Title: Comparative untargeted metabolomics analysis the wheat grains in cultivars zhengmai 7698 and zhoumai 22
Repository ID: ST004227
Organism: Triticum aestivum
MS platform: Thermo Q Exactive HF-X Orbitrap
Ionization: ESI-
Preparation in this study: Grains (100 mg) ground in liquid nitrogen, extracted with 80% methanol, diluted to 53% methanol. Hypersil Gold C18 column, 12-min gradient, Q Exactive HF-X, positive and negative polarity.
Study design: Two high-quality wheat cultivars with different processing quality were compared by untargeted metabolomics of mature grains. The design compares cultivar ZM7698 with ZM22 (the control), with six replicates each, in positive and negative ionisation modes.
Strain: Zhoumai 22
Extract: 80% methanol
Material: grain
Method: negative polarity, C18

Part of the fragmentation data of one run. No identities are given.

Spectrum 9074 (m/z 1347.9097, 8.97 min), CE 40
m/z, Int.
279.2329, 33
281.2476, 17
300.9763, 100
301.0199, 38
443.2427, 16
504.3089, 29
602.1959, 16
711.9371, 53
768.5591, 27
976.1696, 17

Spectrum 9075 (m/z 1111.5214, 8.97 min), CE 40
m/z, Int.
221.7547, 22
279.2325, 100
300.9756, 87
301.0370, 52
301.0937, 21
476.2782, 84
622.0092, 22
711.8047, 23
712.0286, 22
1053.0408, 17

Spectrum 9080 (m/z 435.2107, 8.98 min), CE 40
m/z, Int.
78.9579, 4
80.9627, 1
138.1600, 1
152.9951, 4
153.9997, 1
155.0010, 2
167.0872, 12
205.1598, 6
215.8729, 1
222.7568, 1
246.0115, 1
299.2048, 1
300.9812, 3
359.6585, 1
367.1943, 1
381.1599, 1
419.1796, 7
435.2105, 100

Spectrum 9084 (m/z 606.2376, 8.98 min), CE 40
m/z, Int.
59.9956, 20
78.9584, 40
112.9864, 20
164.9274, 23
166.8992, 18
288.2253, 21
298.0034, 27
300.9673, 78
301.0113, 100
420.9968, 23
560.2383, 52

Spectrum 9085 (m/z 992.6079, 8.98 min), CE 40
m/z, Int.
300.9755, 100
301.0168, 38
436.1721, 15
711.9239, 45

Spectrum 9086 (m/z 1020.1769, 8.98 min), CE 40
m/z, Int.
71.0793, 19
78.9584, 26
118.9283, 16
152.9970, 62
182.9744, 18
221.7433, 31
279.2363, 23
300.9474, 35
301.0014, 100
337.9502, 19
369.7329, 19
386.4577, 18
542.2557, 20
621.0969, 19
711.9112, 24
795.0825, 23

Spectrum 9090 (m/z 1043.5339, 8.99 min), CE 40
m/z, Int.
78.9580, 25
80.9165, 15
80.9686, 11
279.2315, 64
300.9957, 100
476.2803, 73
562.4238, 15
710.2610, 27

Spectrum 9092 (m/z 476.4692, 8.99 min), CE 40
m/z, Int.
78.9579, 45
96.9683, 3
140.0109, 7
152.9950, 9
171.0055, 8
196.0375, 9
279.2331, 100

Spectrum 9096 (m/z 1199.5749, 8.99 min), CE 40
m/z, Int.
124.9638, 15
279.2364, 38
300.9618, 27
301.0048, 100
442.9639, 15
476.2857, 40
544.2800, 17
615.7892, 16
710.6968, 28
980.0323, 14

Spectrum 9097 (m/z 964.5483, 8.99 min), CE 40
m/z, Int.
112.9855, 93
211.1555, 34
221.7440, 65
300.9048, 33
300.9657, 83
301.0163, 100
301.0768, 46
710.7208, 63

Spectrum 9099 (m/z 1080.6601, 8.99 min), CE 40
m/z, Int.
138.0583, 23
300.9673, 78
301.0111, 100
504.3038, 19
711.0490, 59

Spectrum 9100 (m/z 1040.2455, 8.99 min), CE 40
m/z, Int.
152.9964, 30
301.0039, 100
423.6535, 22
710.4494, 31
998.2867, 27
1030.5509, 23

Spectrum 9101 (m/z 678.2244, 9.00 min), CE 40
m/z, Int.
78.9585, 55
152.9948, 100
300.9696, 56
301.0132, 57
542.2553, 43
610.2490, 85

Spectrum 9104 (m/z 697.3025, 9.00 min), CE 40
m/z, Int.
57.9602, 6
152.9973, 7
213.8462, 100
213.8721, 17
279.2361, 11
300.9998, 31
395.2546, 7

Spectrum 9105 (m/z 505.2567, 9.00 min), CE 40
m/z, Int.
78.9579, 5
279.2330, 44
280.2365, 100

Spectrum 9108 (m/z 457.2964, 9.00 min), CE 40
m/z, Int.
109.0648, 29
125.0978, 5
151.9573, 4
214.1364, 9
214.1780, 30
214.2136, 11
221.7431, 11
236.7988, 5
279.2342, 6
285.6974, 5
300.9926, 15
341.2913, 17
369.3231, 13
395.3038, 8
413.3072, 26
457.2937, 100

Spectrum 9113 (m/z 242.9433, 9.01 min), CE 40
m/z, Int.
118.9651, 14
146.9603, 73
160.9765, 4
174.9554, 100
174.9777, 4
214.7538, 4
214.7802, 4

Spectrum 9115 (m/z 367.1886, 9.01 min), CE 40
m/z, Int.
216.8324, 4
299.2018, 100
367.1894, 49

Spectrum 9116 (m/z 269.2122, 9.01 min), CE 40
m/z, Int.
58.9072, 1
116.9962, 2
132.9794, 2
139.9332, 1
154.9929, 3
164.9979, 2
178.9937, 2
209.0038, 3
223.2064, 14
228.9890, 9
240.9928, 2
241.0506, 8
248.9997, 6
269.2126, 100

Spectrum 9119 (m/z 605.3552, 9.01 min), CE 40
m/z, Int.
79.0950, 31
89.0238, 97
300.9813, 100
422.2968, 32
522.5044, 33
549.1899, 37

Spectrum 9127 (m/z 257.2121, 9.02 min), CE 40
m/z, Int.
209.1911, 4
211.2064, 52
216.9925, 2
257.2124, 100

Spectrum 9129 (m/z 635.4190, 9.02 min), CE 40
m/z, Int.
62.5229, 26
62.5260, 28
71.7912, 11
141.9989, 13
197.3939, 11
197.4652, 12
300.9982, 100
323.5241, 13
390.1053, 13

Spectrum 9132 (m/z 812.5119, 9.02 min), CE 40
m/z, Int.
93.8558, 10
95.9019, 9
96.9601, 36
170.1646, 9
293.1792, 100
300.9679, 30
301.0135, 33
301.7251, 10
406.2690, 10
710.0515, 11

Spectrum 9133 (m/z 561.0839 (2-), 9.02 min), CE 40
m/z, Int.
213.5562, 6
213.8080, 3
213.8348, 9
213.8575, 7
235.0864, 3
253.0928, 18
279.2011, 4
279.2331, 100
300.9996, 4
515.3243, 6

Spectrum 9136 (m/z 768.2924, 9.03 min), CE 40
m/z, Int.
78.9578, 15
112.9853, 4
168.0437, 7
215.0854, 5
215.1113, 18
279.2330, 92
281.2155, 3
281.2486, 100

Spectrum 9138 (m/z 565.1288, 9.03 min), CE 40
m/z, Int.
78.9586, 6
96.9591, 10
152.9960, 3
279.2330, 65
280.2367, 100
293.1795, 31
300.9764, 10
361.1671, 15
504.3101, 14
505.3139, 80

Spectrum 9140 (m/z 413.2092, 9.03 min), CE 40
m/z, Int.
78.9587, 4
152.9951, 26
277.2175, 100
301.0052, 7
413.2110, 23

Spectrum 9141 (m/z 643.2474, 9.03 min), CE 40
m/z, Int.
123.9661, 26
221.7431, 48
279.2365, 100
300.9771, 48
301.0274, 36
507.2800, 97
559.8705, 24
567.5881, 22
636.6245, 23

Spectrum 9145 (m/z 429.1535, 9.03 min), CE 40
m/z, Int.
89.0240, 3
96.9590, 37
157.0116, 5
213.8888, 6
213.9148, 14
293.1451, 4
293.1796, 100
301.0066, 4
361.1663, 16

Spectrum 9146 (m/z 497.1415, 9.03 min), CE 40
m/z, Int.
96.9590, 42
112.9855, 3
293.1795, 100
300.9996, 11
361.1668, 24
429.1658, 4
